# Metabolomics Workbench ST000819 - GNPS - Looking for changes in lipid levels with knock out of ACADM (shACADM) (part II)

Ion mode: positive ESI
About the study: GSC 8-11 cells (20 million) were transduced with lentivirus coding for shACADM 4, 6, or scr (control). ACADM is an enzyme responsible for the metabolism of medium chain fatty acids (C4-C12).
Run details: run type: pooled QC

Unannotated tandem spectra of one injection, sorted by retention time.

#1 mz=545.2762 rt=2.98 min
#m/z,Relative intensity
435.1684,100
545.2759,48
229.0017,28
183.0404,12
379.1050,9
327.1668,3
165.0309,3
326.1638,3

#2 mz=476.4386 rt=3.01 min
#m/z,Relative intensity
476.4358,100
88.1135,89
459.2842,65
89.1172,41
459.2673,34
408.3076,29
133.0851,22
177.1104,19
459.3530,14
414.3286,13
393.2242,13
89.0619,12
313.2713,11
441.3157,10

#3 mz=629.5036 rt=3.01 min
#m/z,Relative intensity
219.1730,100
220.1755,89
228.1917,87
226.1781,43
244.1873,27
523.0156,26
221.1800,23
542.3234,20
487.3690,19
228.2012,17
402.3311,17
569.2549,14
210.1905,12
199.1944,12

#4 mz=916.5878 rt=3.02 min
#m/z,Relative intensity
531.2668,100
916.5858,35
119.0853,11
397.2031,8
408.3203,4
263.1190,3
263.1382,2

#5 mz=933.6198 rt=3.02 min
#m/z,Relative intensity
531.2731,100
916.5695,14
386.3342,12
411.1744,10
548.2914,9
916.6044,8
244.1865,8
119.0879,4
397.1948,4
933.6108,3
397.2101,3
235.1416,2
173.1293,2

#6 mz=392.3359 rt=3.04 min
#m/z,Relative intensity
234.2026,100
149.0225,84
150.0248,44
392.3378,36
250.1968,29
204.1912,24
167.0331,14
346.3278,14
280.1675,13
205.2020,13
351.3076,12
232.1868,11
206.2060,9
233.1930,8

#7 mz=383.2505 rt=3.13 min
#m/z,Relative intensity
323.2256,100
383.2526,34
341.2369,3

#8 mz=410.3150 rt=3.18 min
#m/z,Relative intensity
410.3145,100
222.1777,48
251.1808,43
252.1818,36
221.1740,35
250.1766,31
223.1804,26
364.3127,23
267.1761,14
268.1774,13
81.0197,11
266.1749,7
206.1512,6
207.1545,5

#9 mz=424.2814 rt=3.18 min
#m/z,Relative intensity
424.2827,100
323.2260,64
237.1483,57
266.1517,14
383.2462,12
222.1248,5
96.9938,4
265.1806,3
265.1430,3
239.1510,2
310.1414,2
378.2751,2
341.2378,2
282.1459,2

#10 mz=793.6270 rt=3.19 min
#m/z,Relative intensity
408.3072,100
221.1744,60
793.6229,52
250.1770,48
362.3022,26
266.1722,24
220.1662,10
294.1673,6
222.1815,6
249.1694,6
206.1504,3
334.3067,3
248.1609,2
81.0203,2

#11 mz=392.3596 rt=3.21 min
#m/z,Relative intensity
234.2038,100
149.0231,50
204.1940,27
150.0268,26
250.1980,24
351.3095,12
167.0343,8
59.0639,8
205.2019,8
280.1621,6
346.3288,6
206.2088,6
233.1978,5
190.1773,4

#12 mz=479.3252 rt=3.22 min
#m/z,Relative intensity
479.3239,100
59.0638,23
88.1125,8
309.2052,7
443.2583,7
89.1214,5
383.2451,5
88.1192,4
329.2534,4
419.2141,3
197.0836,2
419.2482,2
383.2557,2
158.1022,1

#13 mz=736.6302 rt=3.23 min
#m/z,Relative intensity
736.6218,100
234.2020,56
392.3333,49
250.1975,40
637.3362,37
204.1942,23
408.3108,19
719.6282,13
205.2030,13
409.3135,12
227.1666,11
244.1883,10
351.1867,9
221.1772,9

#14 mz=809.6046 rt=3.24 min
#m/z,Relative intensity
424.2803,100
809.6033,20
237.1477,19
266.1489,4

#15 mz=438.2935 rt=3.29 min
#m/z,Relative intensity
421.2702,100
169.0260,69
438.2997,35
112.9987,12
239.1474,12
397.2943,5
356.2942,5
421.3650,5
421.3464,4
133.0855,4

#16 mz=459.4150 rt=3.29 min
#m/z,Relative intensity
459.4163,100
74.0985,50
399.2590,2
88.1128,2
59.0633,2
442.3459,1
441.3602,1
403.1930,1
399.2484,1

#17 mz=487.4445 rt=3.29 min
#m/z,Relative intensity
102.1292,100
487.4450,87
367.2720,12
101.1126,10
307.2511,6
244.1901,5
101.0752,5
173.1297,4
209.1528,3
325.2134,3
100.1111,3
485.8838,3
102.0916,3
83.0899,2

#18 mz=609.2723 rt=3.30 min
#m/z,Relative intensity
351.0392,100
609.2735,96
407.1011,51
553.2105,33
497.1450,12
147.1166,4
203.1814,4
441.0928,3

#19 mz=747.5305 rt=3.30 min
#m/z,Relative intensity
747.5299,100
618.3190,47
687.3138,16
562.2493,15
674.3820,14
438.1966,11
276.1021,8
413.2628,8
506.1923,8
414.2720,6
544.2489,6
294.1080,5
600.2952,4
674.3602,4

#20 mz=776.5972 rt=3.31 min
#m/z,Relative intensity
391.2823,100
149.0220,18
279.1582,12
647.3276,9
167.0331,8
759.4442,6
659.3040,5
261.1487,4
659.3287,4
111.0922,4
244.1852,3
228.1919,3
716.3488,2
703.3792,2

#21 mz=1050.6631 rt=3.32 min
#m/z,Relative intensity
660.3215,100
413.2687,57
414.2706,55
659.3229,51
660.2802,42
609.2664,39
659.2849,33
724.4061,10
407.1120,10
228.1994,9
921.5113,8
553.2117,7
351.0529,7
809.3672,6

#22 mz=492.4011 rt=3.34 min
#m/z,Relative intensity
102.1281,100
492.4022,67
475.2974,61
363.1723,56
419.2353,34
307.1071,17
251.0456,11
411.0938,7
149.0252,4
391.2932,4
475.3423,3
101.1092,3
397.0854,2

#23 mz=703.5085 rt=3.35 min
#m/z,Relative intensity
703.5052,100
643.3138,11
662.2956,9
694.9959,6
661.3183,4
694.9722,2
133.0845,2
177.1119,2
221.1380,2
661.2839,1
695.4951,1
89.0601,1
265.1616,1
309.1906,1

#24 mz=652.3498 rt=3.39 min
#m/z,Relative intensity
652.3470,100
88.1136,16
635.3558,4
635.4107,3
592.2104,2
184.0737,1
608.1519,1

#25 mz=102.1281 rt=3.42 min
#m/z,Relative intensity
102.1291,100
60.0484,69
60.0854,18
58.0685,9
74.0981,6
84.0839,3
72.0842,2
61.0685,2

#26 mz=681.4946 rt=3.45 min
#m/z,Relative intensity
681.4913,100
664.4518,28
608.4003,11
672.9719,10
291.1942,8
664.4714,6
496.2657,5
133.0830,4
619.3245,4
552.3161,2
547.2462,2
413.2833,2
382.2907,2
372.3456,2

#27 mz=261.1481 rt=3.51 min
#m/z,Relative intensity
98.9761,100
140.0034,57
99.9786,29
159.9990,26
141.0028,23
160.0370,20
158.9882,14
226.1513,14
159.0383,12
159.0277,12
201.0430,10
201.0670,10
159.0082,9
86.0578,8

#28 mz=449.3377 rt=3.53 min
#m/z,Relative intensity
449.3354,100
59.0636,65
408.2766,16
348.2663,4
431.3893,4
414.3195,4
432.3296,3
413.3719,2
165.0895,2
140.1015,1

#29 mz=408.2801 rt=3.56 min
#m/z,Relative intensity
149.0230,100
391.2842,69
408.2781,44
348.2569,24
167.0338,17
279.1597,13
261.1483,4
71.0872,3
113.1317,3
346.2457,2

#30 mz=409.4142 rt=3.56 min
#m/z,Relative intensity
392.2883,100
149.0235,80
100.1136,47
150.0263,42
409.4135,27
349.2642,20
167.0350,13
280.1645,7
348.2587,5
71.0877,3
168.0373,3
113.1323,3
57.0733,3
266.1686,3

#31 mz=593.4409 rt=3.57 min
#m/z,Relative intensity
593.4404,100
584.9269,19
591.5404,5
133.0873,5
284.2942,5
576.3591,4
576.3403,4
177.1080,3
341.3423,2
89.0617,2
397.2454,2
265.1653,2
520.3342,2
221.1477,2

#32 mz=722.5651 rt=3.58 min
#m/z,Relative intensity
413.2661,100
722.5646,26
364.3195,5
332.2941,2

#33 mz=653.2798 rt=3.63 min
#m/z,Relative intensity
636.3254,100
653.2803,62
580.2662,17
597.2205,16
541.1606,7
524.2021,7
579.2610,3

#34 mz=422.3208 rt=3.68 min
#m/z,Relative intensity
422.3241,100
264.1874,46
235.1889,29
387.2258,19
376.3138,15
280.1888,13
250.1710,11
192.1309,9
405.3483,8
381.3083,7
221.1735,6
349.1014,6
234.1818,5
278.2054,5

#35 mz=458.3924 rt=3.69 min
#m/z,Relative intensity
458.3987,100
324.2267,48
402.2265,18
59.0628,16
398.2843,13
323.2249,12
441.3261,7
213.1849,6
342.2447,6
441.3094,6
132.1399,5
338.2472,5
398.2529,4
88.1125,4

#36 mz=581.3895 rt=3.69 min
#m/z,Relative intensity
581.3935,100
59.0637,27
491.4504,27
521.2538,14
521.3321,5
525.1757,3
423.3254,3
222.8780,3
223.0877,2
210.1860,2
131.0898,1
519.2025,1

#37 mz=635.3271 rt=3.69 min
#m/z,Relative intensity
635.3205,100
579.2608,22
523.1932,12
467.1375,6
219.1722,4
163.1116,3
361.0956,2
279.1161,2
575.3189,1
271.2083,1
241.1932,1
215.1417,1
548.3731,1
417.1547,1

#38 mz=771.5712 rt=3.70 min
#m/z,Relative intensity
413.2652,100
436.3365,7
753.5228,5
381.3006,5

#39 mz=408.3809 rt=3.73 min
#m/z,Relative intensity
149.0238,100
391.2849,58
408.3841,22
167.0345,14
279.1594,11
391.3571,11
71.0881,4
261.1496,3
113.1334,3
390.3755,2
57.0741,2

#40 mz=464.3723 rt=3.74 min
#m/z,Relative intensity
464.3742,100
74.0994,87
423.3151,13
429.3907,10
447.2837,9
429.3704,7
165.0895,6
447.3027,6
88.1150,5
447.3694,4
343.0252,4
370.3346,3
405.3774,3
338.2283,3

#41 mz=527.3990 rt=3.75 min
#m/z,Relative intensity
527.4013,100
518.8928,11
467.1944,6
518.8773,5
510.3299,5
510.4119,4
237.2249,4
89.0599,4
328.2919,4
509.3738,3
465.7693,3
360.2669,3
133.0848,3
359.2470,2

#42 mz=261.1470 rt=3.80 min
#m/z,Relative intensity
98.9761,100
158.9943,40
244.1220,39
160.0394,32
141.0036,28
159.0351,28
201.0628,28
99.9813,26
139.9995,25
159.9971,24
201.0287,20
226.1903,11
200.0220,11
149.0614,9

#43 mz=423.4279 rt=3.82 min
#m/z,Relative intensity
88.1135,100
423.4267,34
88.0773,12
405.3352,5

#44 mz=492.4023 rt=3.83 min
#m/z,Relative intensity
102.1289,100
492.4019,78
475.2975,50
363.1709,34
419.2396,23
307.1114,12
251.0453,7
391.2831,7
149.0224,4
101.1054,3
411.0954,2
457.3806,2
100.1127,2

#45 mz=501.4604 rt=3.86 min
#m/z,Relative intensity
501.4628,100
88.1131,63
111.0943,6
88.0773,4
413.2576,4
484.3802,3
59.0646,2
233.0769,2
499.8641,2
466.3498,2
483.3619,1

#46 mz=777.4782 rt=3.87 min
#m/z,Relative intensity
777.4820,100
219.1737,47
648.3260,41
524.2758,20
704.3833,18
742.4386,11
686.3768,10
179.1057,10
217.1569,7
592.2650,6
630.3210,6
760.4493,5
163.1099,5
470.2267,4

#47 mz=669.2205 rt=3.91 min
#m/z,Relative intensity
669.2204,100
219.1729,71
596.3667,22
59.0632,14
279.0919,3
540.2997,2
652.3267,2

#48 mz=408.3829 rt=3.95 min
#m/z,Relative intensity
149.0227,100
391.2826,56
167.0337,13
408.3828,11
279.1578,8
391.3533,8
261.1464,3
113.1323,3
71.0876,3

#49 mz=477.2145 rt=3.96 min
#m/z,Relative intensity
477.2176,100
435.1658,95
228.9997,55
183.0393,36
379.1041,29
165.0262,21
361.0882,19
335.1772,16
460.3765,13
442.3249,12
417.1537,10
59.0626,9
147.0229,8
460.2811,8

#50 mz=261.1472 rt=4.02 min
#m/z,Relative intensity
98.9759,100
159.9976,49
139.9985,43
244.1163,31
141.0031,30
99.9775,18
201.0655,17
158.9927,15
159.0412,13
200.0239,11
200.0573,11
160.0386,10
160.0284,8
201.0286,6

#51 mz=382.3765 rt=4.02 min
#m/z,Relative intensity
59.0635,100
382.3778,73
88.1144,8
133.1030,3
324.3198,3
280.9262,3
365.3384,2

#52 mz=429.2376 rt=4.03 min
#m/z,Relative intensity
429.2413,100
383.3425,5
165.0924,5
163.1117,3
59.0635,3
205.1248,2
412.4268,2
376.4061,2
373.2065,2
88.1150,2
412.3652,1
410.9248,1
159.0826,1
123.0829,1

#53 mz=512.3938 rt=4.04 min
#m/z,Relative intensity
327.2000,100
435.3485,60
417.3325,49
452.3687,37
133.0839,34
495.3891,26
471.0662,25
365.2706,25
295.1919,25
347.2610,24
495.3619,23
351.2386,19
89.0607,15
155.0620,15

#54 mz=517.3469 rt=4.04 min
#m/z,Relative intensity
517.3442,100
457.3301,26
457.2998,11
249.0688,5
455.2250,5
103.0921,4
397.2529,3
482.3864,2
104.0716,2
457.2735,2
397.2810,1
323.2354,1

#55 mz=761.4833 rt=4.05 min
#m/z,Relative intensity
761.4816,100
219.1737,97
744.4573,16
179.1067,6
688.3932,5
632.3298,2

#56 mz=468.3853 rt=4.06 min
#m/z,Relative intensity
468.3896,100
283.1754,39
451.3747,9
133.0828,9
177.1103,7
89.0602,6
451.4018,6
123.1193,4
301.2137,3
451.3531,3
88.1172,3
239.1481,2
59.0707,2
451.4251,1

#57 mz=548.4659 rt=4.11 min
#m/z,Relative intensity
548.4663,100
531.2782,32
88.1131,24
119.0847,12
531.2478,11
397.2013,9
513.4174,5
419.3434,4
488.2741,4
133.0672,3
263.1275,3
243.1041,3
530.3954,3
315.2203,2

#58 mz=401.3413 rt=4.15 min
#m/z,Relative intensity
401.3456,100
383.3335,23
88.1137,11
341.0901,6
356.3607,6
296.9555,5
257.1817,5
326.3194,5
365.3272,4
384.3834,4
59.0697,3
247.1690,3
231.1803,3
384.3379,3

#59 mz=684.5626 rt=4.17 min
#m/z,Relative intensity
684.5582,100
667.3494,23
667.5355,15
643.2751,11
667.4486,5
219.1755,5
184.0746,3
547.2582,3
133.0832,2
411.1722,2
133.0647,2
119.0841,2
442.2094,2
414.2768,2

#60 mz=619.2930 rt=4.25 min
#m/z,Relative intensity
619.2915,100
589.2789,17
563.2248,4
533.2422,4
117.0111,2
559.3380,1

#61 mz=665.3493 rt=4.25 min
#m/z,Relative intensity
665.3399,100
237.1625,14
279.1191,12
119.0876,11
133.0632,9
550.4866,9
411.1773,7
545.2488,6
429.1980,6
235.1454,4
531.2816,3
531.3060,2
184.0681,2
605.0621,2

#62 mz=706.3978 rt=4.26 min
#m/z,Relative intensity
706.4038,100
88.1129,20
184.0724,17
565.4704,8
616.2917,6
582.8390,4
311.2558,3
704.1406,2
704.2155,2
689.1318,2
646.1804,2
570.2021,2
523.4173,2
316.1810,1

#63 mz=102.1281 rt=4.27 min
#m/z,Relative intensity
102.1292,100
60.0482,63
60.0840,22
58.0679,10
74.0997,7
72.0826,3
84.0833,2
61.0685,2

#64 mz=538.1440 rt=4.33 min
#m/z,Relative intensity
223.0632,100
281.0526,90
521.1175,72
538.1384,59
207.0337,44
299.0607,29
503.1142,11
415.0354,9
283.0339,8
297.0842,7
397.3568,7
431.0708,7
225.0405,6
433.9385,6

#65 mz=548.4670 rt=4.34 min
#m/z,Relative intensity
458.2894,100
548.4612,96
360.3234,29
88.1137,28
531.2717,22
518.3085,21
119.0854,8
476.2914,8
181.0837,6
489.2385,6
180.9765,4
390.3220,4
475.4019,3
390.3399,3

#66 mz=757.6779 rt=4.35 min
#m/z,Relative intensity
390.3332,100
360.3230,20
757.6768,18

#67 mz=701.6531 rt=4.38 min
#m/z,Relative intensity
362.3334,100
363.3314,98
701.6484,90
361.3322,84
184.0718,82
628.2424,77
390.3431,54
364.3232,49
360.3249,37
364.3399,31
390.3295,29
361.3121,18
311.2632,11
363.0661,6

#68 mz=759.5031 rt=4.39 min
#m/z,Relative intensity
759.5056,100
219.1740,51
742.4901,16
177.1263,10
422.3361,6
543.4395,3
422.3835,3
421.3275,3
421.2393,2
403.3633,2
405.3145,1
422.4059,1

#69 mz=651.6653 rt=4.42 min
#m/z,Relative intensity
184.0737,100
651.6646,79
339.3439,59
313.3287,49
312.3278,32
340.3472,31
314.3319,30
338.3432,22
185.0754,21
416.2585,10
198.0843,8
416.2436,7
219.1752,7
314.2766,6

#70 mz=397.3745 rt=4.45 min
#m/z,Relative intensity
338.3414,100
59.0638,14
321.3167,13
339.3445,7
303.3053,7

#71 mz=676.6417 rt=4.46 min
#m/z,Relative intensity
339.3427,100
338.3391,97
321.3134,29
322.3170,28
303.3030,16
304.3066,16
149.1316,4
135.1162,4
254.2471,3
226.2156,3
240.2311,3
268.2622,3
212.2005,3
282.2780,3

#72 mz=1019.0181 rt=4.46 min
#m/z,Relative intensity
681.6804,100
344.3490,97
1019.0171,25
343.3462,3

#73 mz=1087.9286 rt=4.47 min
#m/z,Relative intensity
1087.9342,100
750.6004,85
749.5921,44
412.2639,21
413.2692,13
376.2923,3

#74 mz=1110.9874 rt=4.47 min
#m/z,Relative intensity
773.6397,100
436.3094,75
1110.9750,53
376.2867,3

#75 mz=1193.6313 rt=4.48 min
#m/z,Relative intensity
1176.5988,100
1193.6300,27
952.3533,13
1120.5405,10
858.3113,8
1008.4170,7
1064.4720,7
746.1813,5
802.2542,4
990.3930,3
914.3740,3
1046.4755,2

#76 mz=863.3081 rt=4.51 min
#m/z,Relative intensity
694.6463,100
525.9822,99
863.3071,50
357.3129,34
695.1438,14
575.5011,11
288.9835,9
363.2803,7
526.4800,7
828.5099,6
387.2798,5
385.2660,5
803.3735,4
526.2950,4

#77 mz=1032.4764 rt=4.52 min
#m/z,Relative intensity
863.8148,100
1032.4818,85
862.6197,53
695.1498,50
525.9795,37
694.6523,34
657.2402,32
844.6215,30
526.4829,24
1015.5407,22
863.3146,21
695.4049,20
1024.0323,20
1015.5133,19

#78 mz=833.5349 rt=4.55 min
#m/z,Relative intensity
833.5385,100
417.1586,55
592.2646,15
648.3253,10
704.3841,8
219.1737,6
496.3031,3
798.5119,3
760.4487,3
486.2193,3
163.1134,2
495.3021,2
816.5060,2
361.0934,2

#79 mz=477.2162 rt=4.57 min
#m/z,Relative intensity
417.1584,100
335.1767,53
361.0969,36
279.1136,28
271.2045,19
305.0326,16
223.0511,14
215.1417,10
477.2182,6
243.1724,4
213.1632,3
159.0796,3
193.0414,2

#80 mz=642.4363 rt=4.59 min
#m/z,Relative intensity
625.3217,100
642.4388,25
625.4081,20
569.2585,11
513.1938,10
505.3539,10
501.4308,9
512.1942,9
385.2946,6
568.2571,5
487.3455,4
119.0847,4
624.3192,3
511.1917,3

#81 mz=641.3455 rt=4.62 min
#m/z,Relative intensity
624.3181,100
641.3452,20
568.2570,16
512.1947,16
511.1915,11
567.2548,6
623.3163,4
455.1288,3
456.1300,3
510.1878,3
336.1807,2
337.1828,2

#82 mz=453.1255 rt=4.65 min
#m/z,Relative intensity
453.1219,100
223.0509,20
397.0583,16
241.0596,4
205.0410,3
279.1158,3
297.1244,2
159.0816,2
359.0810,2
141.0662,2
175.0165,2
317.0964,1
239.0514,1
143.0865,1

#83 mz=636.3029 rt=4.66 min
#m/z,Relative intensity
621.3011,100
619.3143,83
521.4459,68
184.0719,63
619.2701,29
495.4005,17
621.3182,13
619.2910,13
521.4217,12
521.4764,12
338.3492,9
337.1548,5
219.1668,4

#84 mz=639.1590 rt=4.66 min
#m/z,Relative intensity
622.3114,100
566.2493,37
510.1870,26
509.1842,19
454.1259,18
565.2477,13
336.1809,11
621.3098,11
335.1772,10
279.1143,8
272.2093,7
280.1177,7
453.1223,7
271.2059,6

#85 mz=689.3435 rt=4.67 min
#m/z,Relative intensity
689.3421,100
629.3243,31
69.0475,13
621.3132,7
628.3204,3
647.3312,2
185.0764,2
648.3209,1
647.2971,1
184.0698,1
580.2307,1
629.3550,1
628.2957,1
279.1033,1

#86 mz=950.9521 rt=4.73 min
#m/z,Relative intensity
621.3124,100
862.6218,85
657.2321,79
942.5020,68
638.3358,66
622.3071,53
844.6165,41
520.5001,37
639.3313,35
919.8933,26
947.9060,25
366.1438,23
774.8468,23
565.2508,22

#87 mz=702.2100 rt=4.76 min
#m/z,Relative intensity
702.2108,100
371.1006,41
355.0699,40
445.1183,32
429.0884,29
184.0735,24
341.0187,17
281.0518,11
644.2945,11
667.1725,10
223.0636,10
643.2893,7
297.0809,7
266.9990,6

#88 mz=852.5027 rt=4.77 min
#m/z,Relative intensity
601.5204,100
835.4897,17

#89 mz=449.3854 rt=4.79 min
#m/z,Relative intensity
449.3881,100
59.0637,23
431.3814,2
139.0748,1
140.0778,1
389.3654,1
182.0885,1
121.0646,1
123.0805,1
163.0744,1
83.0499,1
407.3870,1

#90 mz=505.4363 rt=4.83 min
#m/z,Relative intensity
505.4352,100
59.0628,34
427.3542,17
487.3753,16
445.3688,6
488.3479,4
487.4113,2
245.1534,1
177.0842,1
149.0197,1
217.1196,1
384.3344,1
231.1410,1
57.0734,1

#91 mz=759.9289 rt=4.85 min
#m/z,Relative intensity
274.0911,100
520.5089,86
759.9294,82
292.0992,72
657.2335,67
366.1374,59
614.3837,32
264.2719,27
204.0844,26
538.5233,18
502.5003,17
682.5705,14
454.1533,14
215.0556,11
